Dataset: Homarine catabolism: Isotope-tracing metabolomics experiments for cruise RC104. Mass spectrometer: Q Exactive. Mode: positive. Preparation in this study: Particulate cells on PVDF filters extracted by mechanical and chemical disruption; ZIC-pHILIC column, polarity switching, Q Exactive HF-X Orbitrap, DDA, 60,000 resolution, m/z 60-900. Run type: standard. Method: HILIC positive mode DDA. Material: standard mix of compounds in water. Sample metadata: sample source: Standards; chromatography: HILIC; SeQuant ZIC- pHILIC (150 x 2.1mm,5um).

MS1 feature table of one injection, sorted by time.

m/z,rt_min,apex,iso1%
128.1183,12.75,8.1e3,-
259.9818,12.77,1.0e4,-
175.1230,12.77,8.9e3,-
322.2146,12.77,7.7e3,-
295.9778,12.80,1.3e4,-
90.0377,12.80,1.1e4,-
348.0359,12.80,1.1e4,-
210.0584,12.80,8.4e3,-
474.9783,12.80,7.5e3,-
136.0427,12.82,3.4e4,-
219.9893,12.82,2.9e4,-
277.9799,12.82,1.3e4,-
354.1230,12.82,1.0e4,-
313.0522,12.82,9.5e3,-
329.9975,12.82,9.3e3,-
284.0101,12.82,8.5e3,-
65.0268,12.82,8.1e3,-
88.0221,12.84,2.5e4,-
332.0583,12.84,2.5e4,-
206.0305,12.84,1.9e4,-
409.0583,12.84,1.2e4,-
390.9957,12.84,1.1e4,-
134.0272,12.84,1.1e4,-
520.9551,12.84,8.5e3,-
489.9779,12.84,8.3e3,-
237.9963,12.84,8.2e3,-
112.0873,12.84,8.0e3,-
96.0449,12.84,7.2e3,-
246.0724,12.87,2.3e4,-
224.0199,12.87,2.2e4,-
179.0664,12.87,2.2e4,-
430.9810,12.87,2.0e4,-
296.9895,12.87,1.9e4,-
216.0180,12.87,1.8e4,-
338.0161,12.87,1.6e4,-
385.0342,12.87,1.4e4,-
561.0038,12.87,1.4e4,-
291.0443,12.87,1.4e4,-
303.0288,12.87,1.3e4,-
421.0202,12.87,1.2e4,-
